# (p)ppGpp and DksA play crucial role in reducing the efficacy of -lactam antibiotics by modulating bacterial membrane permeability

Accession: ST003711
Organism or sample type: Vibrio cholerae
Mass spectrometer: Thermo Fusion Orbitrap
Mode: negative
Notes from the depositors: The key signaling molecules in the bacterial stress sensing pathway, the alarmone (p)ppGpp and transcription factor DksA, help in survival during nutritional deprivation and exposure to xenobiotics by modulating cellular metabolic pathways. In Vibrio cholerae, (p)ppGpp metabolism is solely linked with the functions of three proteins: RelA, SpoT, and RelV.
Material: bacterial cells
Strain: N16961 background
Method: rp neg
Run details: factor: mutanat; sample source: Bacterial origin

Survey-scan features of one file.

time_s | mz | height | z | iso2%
707 | 743.4874 | 6.2e3 | - | -
707 | 236.9793 | 5.8e3 | - | -
707 | 669.0173 | 5.6e3 | - | -
709 | 782.4959 | 4.0e4 | 1 | -
709 | 632.4301 | 2.9e4 | 1 | -
709 | 746.4532 | 2.3e4 | 1 | 40
709 | 577.2762 | 2.1e4 | - | -
709 | 773.4709 | 2.1e4 | 1 | -
709 | 192.9894 | 1.7e4 | - | -
709 | 254.9899 | 1.3e4 | - | -
709 | 777.5039 | 1.1e4 | - | -
709 | 354.9834 | 1.1e4 | - | -
709 | 222.9836 | 1.1e4 | - | -
709 | 212.9792 | 1.0e4 | - | -
709 | 855.4625 | 9.0e3 | - | -
709 | 892.4551 | 8.6e3 | - | -
709 | 142.9924 | 8.6e3 | - | -
709 | 789.4208 | 7.3e3 | - | -
709 | 152.9968 | 6.5e3 | - | -
709 | 413.0050 | 6.3e3 | - | -
709 | 137.0355 | 6.3e3 | - | -
709 | 458.9887 | 6.1e3 | - | -
709 | 100.9257 | 5.9e3 | - | -
709 | 127.0147 | 4.7e3 | - | -
710 | 824.4678 | 3.3e4 | - | -
710 | 130.9835 | 3.0e4 | - | -
710 | 183.0662 | 3.0e4 | - | -
710 | 886.4381 | 2.8e4 | 1 | -
710 | 379.1563 | 2.3e4 | - | -
710 | 159.9792 | 2.3e4 | - | -
710 | 849.4452 | 1.9e4 | 1 | -
710 | 129.9362 | 1.8e4 | - | -
710 | 200.9981 | 1.3e4 | - | -
710 | 250.9950 | 1.1e4 | - | -
710 | 190.9937 | 1.1e4 | - | -
710 | 118.9924 | 1.0e4 | - | -
710 | 718.5302 | 1.0e4 | - | -
710 | 917.4327 | 8.8e3 | - | -
710 | 150.9987 | 8.7e3 | - | -
710 | 145.9235 | 8.0e3 | - | -
710 | 850.4829 | 7.8e3 | - | -
710 | 227.0113 | 7.5e3 | - | -
710 | 114.9895 | 7.2e3 | - | -
710 | 130.9288 | 6.5e3 | - | -
710 | 113.0018 | 5.7e3 | - | -
710 | 420.2506 | 5.5e3 | - | -
712 | 813.4906 | 3.0e4 | 1 | -
712 | 128.9496 | 2.3e4 | - | -
712 | 844.4663 | 1.6e4 | - | -
712 | 173.9261 | 1.6e4 | - | -
712 | 703.5118 | 1.3e4 | - | -
712 | 365.1406 | 1.1e4 | - | -
712 | 954.4260 | 1.1e4 | - | -
712 | 875.4611 | 1.1e4 | - | -
712 | 808.4216 | 1.0e4 | - | -
712 | 243.8900 | 8.2e3 | - | -
712 | 948.4093 | 8.0e3 | - | -
712 | 148.9187 | 7.7e3 | - | -
712 | 814.4373 | 7.3e3 | - | -
712 | 410.1621 | 7.2e3 | - | -
712 | 272.9591 | 6.9e3 | - | -
714 | 434.8721 | 2.8e4 | - | -
714 | 102.9318 | 1.3e4 | - | -
714 | 278.9078 | 1.2e4 | - | -
714 | 272.9805 | 1.0e4 | - | -
714 | 418.8946 | 9.3e3 | - | -
714 | 441.1267 | 9.0e3 | - | -
714 | 396.1463 | 8.9e3 | - | -
714 | 912.4536 | 8.7e3 | - | -
714 | 903.4278 | 5.7e3 | - | -
716 | 160.9764 | 3.5e4 | - | -
716 | 294.8854 | 3.0e4 | - | -
716 | 502.8597 | 2.8e4 | - | -
716 | 328.8808 | 2.1e4 | - | -
716 | 430.8603 | 2.0e4 | - | -
716 | 168.9893 | 1.7e4 | - | -
716 | 362.8727 | 1.7e4 | - | -
716 | 899.5067 | 1.4e4 | 1 | -
716 | 167.9316 | 1.3e4 | - | -
716 | 296.8824 | 1.2e4 | - | -
716 | 308.9070 | 1.1e4 | - | -
716 | 486.8819 | 1.1e4 | - | -
716 | 183.9145 | 9.6e3 | - | -
716 | 835.4411 | 9.0e3 | - | -
716 | 172.8678 | 8.9e3 | - | -
716 | 455.1425 | 8.7e3 | - | -
716 | 451.8624 | 8.6e3 | - | -
716 | 154.8984 | 8.2e3 | - | -
716 | 246.9366 | 8.1e3 | - | -
716 | 201.8893 | 8.1e3 | - | -
716 | 332.8765 | 7.6e3 | - | -
716 | 839.4851 | 7.5e3 | - | -
716 | 364.8698 | 6.7e3 | - | -
716 | 390.8743 | 5.8e3 | - | -
716 | 628.8059 | 5.7e3 | - | -
716 | 195.9391 | 5.3e3 | - | -
718 | 389.8919 | 3.4e4 | - | -
718 | 570.8471 | 3.2e4 | - | -
718 | 873.4908 | 2.9e4 | 1 | -
718 | 825.4703 | 2.8e4 | 1 | -
718 | 182.8589 | 2.5e4 | - | -
718 | 356.9241 | 2.4e4 | - | -
718 | 138.8708 | 2.3e4 | - | -
718 | 305.9268 | 2.2e4 | - | -
718 | 199.8490 | 2.2e4 | - | -
718 | 184.8578 | 1.7e4 | - | -
718 | 498.8479 | 1.4e4 | - | -
718 | 140.8678 | 1.4e4 | - | -
718 | 144.9039 | 1.3e4 | - | -
718 | 797.4381 | 1.3e4 | 1 | -
718 | 566.8352 | 1.1e4 | - | -
718 | 330.8776 | 1.1e4 | - | -
718 | 170.8708 | 1.1e4 | - | -
718 | 322.8870 | 1.1e4 | - | -
718 | 233.8612 | 1.0e4 | - | -
718 | 320.8489 | 9.6e3 | - | -
718 | 320.8866 | 9.1e3 | - | -
718 | 388.8747 | 8.9e3 | - | -
718 | 554.8693 | 8.8e3 | - | -
718 | 373.9142 | 8.7e3 | - | -
718 | 560.8179 | 8.5e3 | - | -
718 | 207.8368 | 7.2e3 | - | -
718 | 235.8582 | 7.0e3 | - | -
718 | 279.8668 | 6.6e3 | - | -
718 | 398.8651 | 5.8e3 | - | -
719 | 300.9024 | 3.5e4 | - | -
719 | 138.8690 | 3.3e4 | - | -
719 | 457.8794 | 3.1e4 | - | -
719 | 181.9174 | 2.9e4 | - | -
719 | 156.9296 | 2.6e4 | - | -
719 | 452.2784 | 2.3e4 | - | -
719 | 182.8609 | 2.1e4 | - | -
719 | 638.8345 | 2.1e4 | - | -
719 | 199.8510 | 2.0e4 | - | -
719 | 187.8610 | 1.9e4 | - | -
719 | 871.4756 | 1.7e4 | 1 | -
719 | 201.8481 | 1.4e4 | - | -
719 | 813.4689 | 1.3e4 | 1 | -
719 | 92.9278 | 1.3e4 | - | -
719 | 216.9372 | 1.3e4 | - | -
719 | 146.9009 | 1.2e4 | - | -
719 | 302.8994 | 1.2e4 | - | -
719 | 587.8373 | 1.1e4 | - | -
719 | 519.8498 | 1.0e4 | - | -
719 | 379.8629 | 7.3e3 | - | -
719 | 150.9467 | 7.0e3 | - | -
719 | 432.8574 | 6.4e3 | - | -
721 | 525.8668 | 2.1e4 | - | -
721 | 424.9116 | 2.0e4 | - | -
721 | 266.9102 | 1.9e4 | - | -
721 | 234.9119 | 1.9e4 | - | -
721 | 243.9563 | 1.9e4 | - | -
721 | 218.9824 | 1.7e4 | - | -
721 | 338.8941 | 1.5e4 | - | -
721 | 370.8868 | 1.4e4 | - | -
721 | 706.8217 | 1.1e4 | - | -
721 | 260.9023 | 1.0e4 | - | -
721 | 114.9896 | 9.9e3 | - | -
721 | 112.9397 | 9.6e3 | - | -
721 | 318.8520 | 9.4e3 | - | -
721 | 258.8784 | 8.5e3 | - | -
721 | 322.9170 | 8.4e3 | - | -
721 | 311.8756 | 8.2e3 | - | -
721 | 136.9322 | 7.8e3 | - | -
721 | 515.8379 | 7.5e3 | - | -
721 | 358.8611 | 7.5e3 | - | -
721 | 560.8865 | 7.3e3 | - | -
721 | 469.2843 | 7.0e3 | - | -
721 | 126.8808 | 6.7e3 | - | -
721 | 622.8569 | 6.4e3 | - | -
723 | 576.8640 | 3.1e4 | - | -
723 | 545.2289 | 2.2e4 | 1 | -
723 | 188.8939 | 2.0e4 | - | -
723 | 385.8801 | 1.8e4 | - | -
723 | 627.2813 | 1.7e4 | - | -
723 | 190.8908 | 1.7e4 | - | -
723 | 571.2445 | 1.6e4 | - | -
723 | 185.9112 | 1.5e4 | - | -
723 | 158.9284 | 1.5e4 | - | -
723 | 492.8990 | 1.5e4 | - | -
723 | 249.9050 | 1.3e4 | - | -
723 | 456.8626 | 1.3e4 | - | -
723 | 593.8544 | 1.3e4 | - | -
723 | 276.9241 | 1.2e4 | - | -
723 | 268.9072 | 1.2e4 | - | -
723 | 396.8683 | 1.0e4 | - | -
723 | 336.8947 | 9.0e3 | - | -
723 | 447.8505 | 8.6e3 | - | -
723 | 284.9248 | 8.3e3 | - | -
723 | 248.0802 | 8.1e3 | - | -
723 | 615.2767 | 7.8e3 | - | -
723 | 634.8226 | 7.3e3 | - | -
723 | 205.8840 | 7.0e3 | - | -
723 | 198.9076 | 6.7e3 | - | -
723 | 473.8529 | 6.5e3 | - | -
723 | 583.8252 | 6.0e3 | - | -
723 | 192.8896 | 5.6e3 | - | -
723 | 532.8429 | 5.0e3 | - | -
725 | 614.2736 | 3.0e4 | 2 | -
725 | 200.9196 | 2.4e4 | - | -
725 | 202.9184 | 1.8e4 | - | -
725 | 110.9428 | 1.6e4 | - | -
725 | 148.9496 | 1.3e4 | - | -
725 | 384.8634 | 1.3e4 | - | -
725 | 406.8813 | 1.1e4 | - | -
725 | 344.9115 | 1.1e4 | - | -
725 | 660.8254 | 9.6e3 | - | -
725 | 286.9700 | 9.5e3 | - | -
725 | 326.8660 | 9.3e3 | - | -
725 | 324.8689 | 9.0e3 | - | -
725 | 256.8814 | 8.2e3 | - | -
725 | 316.8759 | 7.9e3 | - | -
725 | 216.9220 | 6.5e3 | - | -
725 | 146.9828 | 5.5e3 | - | -
725 | 246.8866 | 4.9e3 | - | -
726 | 368.8899 | 3.5e4 | - | -
726 | 121.9439 | 3.4e4 | - | -
726 | 394.8921 | 3.1e4 | - | -
726 | 192.9288 | 2.2e4 | - | -
726 | 436.8772 | 2.0e4 | - | -
726 | 402.8852 | 1.7e4 | - | -
726 | 317.8925 | 1.6e4 | - | -
726 | 90.9927 | 1.3e4 | - | -
726 | 453.8675 | 1.0e4 | - | -
726 | 270.9060 | 8.2e3 | - | -
726 | 260.9164 | 7.8e3 | - | -
726 | 609.8280 | 6.8e3 | - | -
726 | 541.8405 | 6.4e3 | - | -
726 | 506.8617 | 5.3e3 | - | -
726 | 218.9345 | 5.2e3 | - | -
726 | 780.8259 | 4.9e3 | - | -
728 | 294.9536 | 3.2e4 | - | -
728 | 463.8962 | 2.6e4 | - | -
728 | 644.8516 | 1.7e4 | - | -
728 | 334.8977 | 1.4e4 | - | -
728 | 524.8502 | 1.4e4 | - | -
728 | 379.9312 | 1.3e4 | - | -
728 | 627.7828 | 1.2e4 | - | -
728 | 311.9437 | 1.1e4 | - | -
728 | 392.8566 | 9.4e3 | - | -
728 | 328.9039 | 9.2e3 | - | -
728 | 452.8511 | 9.1e3 | - | -
728 | 379.9222 | 8.6e3 | - | -
728 | 464.8557 | 7.8e3 | - | -
728 | 319.8896 | 7.4e3 | - | -
728 | 394.8534 | 7.2e3 | - | -
728 | 239.9876 | 6.7e3 | - | -
728 | 401.8536 | 5.9e3 | - | -
728 | 339.8778 | 5.7e3 | - | -
728 | 635.2608 | 5.7e3 | - | -
728 | 292.9869 | 5.6e3 | - | -
728 | 231.8959 | 4.9e3 | - | -
730 | 411.8825 | 1.5e4 | - | -
730 | 599.8711 | 1.2e4 | - | -
730 | 479.8699 | 1.1e4 | - | -
730 | 308.9164 | 1.1e4 | - | -
730 | 419.8754 | 8.9e3 | - | -
730 | 480.8863 | 8.5e3 | - | -
730 | 661.8418 | 8.0e3 | - | -
730 | 343.8946 | 7.8e3 | - | -
730 | 257.9191 | 7.1e3 | - | -
730 | 269.2125 | 4.6e3 | - | -
732 | 238.9318 | 3.8e4 | - | -
732 | 598.8547 | 1.6e4 | - | -
732 | 592.8378 | 1.4e4 | - | -
732 | 412.8991 | 1.3e4 | - | -
732 | 198.9316 | 1.2e4 | - | -
732 | 666.8424 | 9.4e3 | - | -
732 | 352.9122 | 8.7e3 | - | -
732 | 325.9066 | 8.5e3 | - | -
732 | 396.8912 | 8.0e3 | - | -
732 | 228.9030 | 7.8e3 | - | -
732 | 588.8262 | 6.8e3 | - | -
732 | 438.8742 | 6.4e3 | - | -
732 | 537.8289 | 6.3e3 | - | -
732 | 145.9496 | 6.2e3 | - | -
732 | 683.8327 | 4.1e3 | - | -
734 | 362.9411 | 2.9e4 | - | -
734 | 264.9346 | 2.2e4 | - | -
734 | 462.8799 | 2.0e4 | - | -
734 | 504.8647 | 1.4e4 | - | -
734 | 349.9123 | 1.3e4 | - | -
734 | 240.9289 | 1.3e4 | - | -
734 | 572.8522 | 1.2e4 | - | -
734 | 442.8941 | 1.2e4 | - | -
734 | 547.8575 | 1.0e4 | - | -
734 | 520.8386 | 7.0e3 | - | -
734 | 702.8103 | 5.7e3 | - | -
734 | 447.9187 | 5.6e3 | - | -
734 | 130.9790 | 4.7e3 | - | -
735 | 514.8935 | 3.9e4 | - | -
735 | 401.9257 | 2.4e4 | - | -
735 | 530.8674 | 1.9e4 | - | -
735 | 174.0020 | 1.7e4 | - | -
735 | 114.9897 | 1.1e4 | - | -
735 | 404.8821 | 1.0e4 | - | -
735 | 170.9442 | 9.4e3 | - | -
735 | 712.8389 | 9.2e3 | - | -
735 | 390.8808 | 8.2e3 | - | -
735 | 521.8549 | 7.8e3 | - | -
735 | 441.9017 | 6.5e3 | - | -
735 | 667.8588 | 6.3e3 | - | -
735 | 230.9000 | 6.0e3 | - | -
735 | 407.8710 | 5.2e3 | - | -
735 | 444.8913 | 3.7e3 | - | -
737 | 452.9231 | 2.6e4 | - | -
737 | 582.8810 | 2.5e4 | - | -
737 | 531.8837 | 1.9e4 | - | -
737 | 332.9221 | 1.9e4 | - | -
737 | 400.9095 | 1.5e4 | - | -
737 | 430.9286 | 8.8e3 | - | -
737 | 640.8402 | 6.6e3 | - | -
737 | 548.8738 | 6.3e3 | - | -
737 | 589.8425 | 6.1e3 | - | -
737 | 728.8132 | 5.2e3 | - | -
737 | 469.8409 | 4.3e3 | - | -
737 | 364.9387 | 3.9e3 | - | -
739 | 162.9398 | 1.5e4 | - | -
739 | 468.8969 | 1.5e4 | - | -
739 | 255.9220 | 1.4e4 | - | -
739 | 281.9248 | 8.4e3 | - | -
739 | 322.8932 | 8.1e3 | - | -
739 | 578.8693 | 5.4e3 | - | -
739 | 656.8138 | 5.1e3 | - | -
739 | 428.8725 | 3.4e3 | - | -
741 | 306.9193 | 3.2e4 | - | -
741 | 104.9537 | 3.0e4 | - | -
741 | 374.9067 | 1.7e4 | - | -
741 | 91.0140 | 1.5e4 | - | -
741 | 204.9568 | 1.0e4 | - | -
741 | 296.8905 | 7.1e3 | - | -
741 | 604.8722 | 6.9e3 | - | -
741 | 526.8560 | 4.8e3 | - | -
741 | 250.9649 | 4.0e3 | - | -
742 | 157.0118 | 1.9e4 | - | -
742 | 520.9105 | 1.6e4 | - | -
742 | 391.8969 | 1.4e4 | - | -
742 | 615.8450 | 8.7e3 | - | -
742 | 249.9640 | 7.9e3 | - | -
742 | 376.9039 | 5.8e3 | - | -
742 | 136.8625 | 5.2e3 | - | -
742 | 254.9393 | 4.6e3 | - | -
742 | 290.8737 | 3.1e3 | - | -
742 | 646.8563 | 3.0e3 | - | -
744 | 469.9132 | 1.6e4 | - | -
744 | 350.9285 | 1.6e4 | - | -
744 | 650.8685 | 1.0e4 | - | -
744 | 537.9006 | 1.0e4 | - | -
744 | 536.8843 | 9.8e3 | - | -
744 | 94.9249 | 8.3e3 | - | -
744 | 366.9024 | 5.7e3 | - | -
744 | 595.8596 | 5.3e3 | - | -
744 | 527.8720 | 5.1e3 | - | -
744 | 250.1450 | 4.5e3 | - | -
744 | 172.8678 | 4.4e3 | - | -
744 | 218.9635 | 3.4e3 | - | -
746 | 323.9095 | 1.7e4 | - | -
746 | 417.8998 | 1.1e4 | - | -
746 | 510.8817 | 8.0e3 | - | -
746 | 553.8747 | 7.6e3 | - | -
746 | 148.0614 | 3.3e3 | - | -
748 | 152.9784 | 3.0e4 | - | -
748 | 91.0116 | 1.0e4 | - | -
748 | 459.8844 | 9.3e3 | - | -
748 | 130.9575 | 5.7e3 | - | -
748 | 621.8624 | 4.9e3 | - | -
748 | 367.9067 | 4.8e3 | - | -
748 | 475.8586 | 4.3e3 | - | -
748 | 146.9439 | 4.0e3 | - | -
748 | 186.9340 | 3.3e3 | - | -
748 | 182.8966 | 3.1e3 | - | -
748 | 220.1469 | 3.0e3 | - | -
749 | 114.9896 | 9.6e3 | - | -
749 | 485.8872 | 9.3e3 | - | -
749 | 184.9503 | 8.7e3 | - | -
749 | 181.9766 | 5.4e3 | - | -
749 | 498.9162 | 5.2e3 | - | -
749 | 166.9941 | 4.9e3 | - | -
749 | 118.9306 | 4.3e3 | - | -
749 | 367.9188 | 4.2e3 | - | -
749 | 574.8493 | 3.3e3 | - | -
749 | 524.9303 | 2.9e3 | - | -
751 | 154.9741 | 2.3e4 | - | -
751 | 280.9383 | 1.2e4 | - | -
751 | 588.8982 | 9.4e3 | - | -
751 | 172.9578 | 6.9e3 | - | -
751 | 718.8557 | 5.7e3 | - | -
751 | 244.9717 | 5.5e3 | - | -
751 | 184.9159 | 5.3e3 | - | -
751 | 330.9210 | 4.7e3 | - | -
751 | 187.9344 | 4.7e3 | - | -
751 | 126.9791 | 4.1e3 | - | -
751 | 222.9496 | 3.8e3 | - | -
751 | 143.1076 | 3.6e3 | - | -
751 | 656.8854 | 3.6e3 | - | -
753 | 201.9324 | 6.4e3 | - | -
753 | 554.8906 | 5.0e3 | - | -
753 | 502.8774 | 3.9e3 | - | -
753 | 150.9467 | 3.9e3 | - | -
753 | 272.9122 | 3.9e3 | - | -
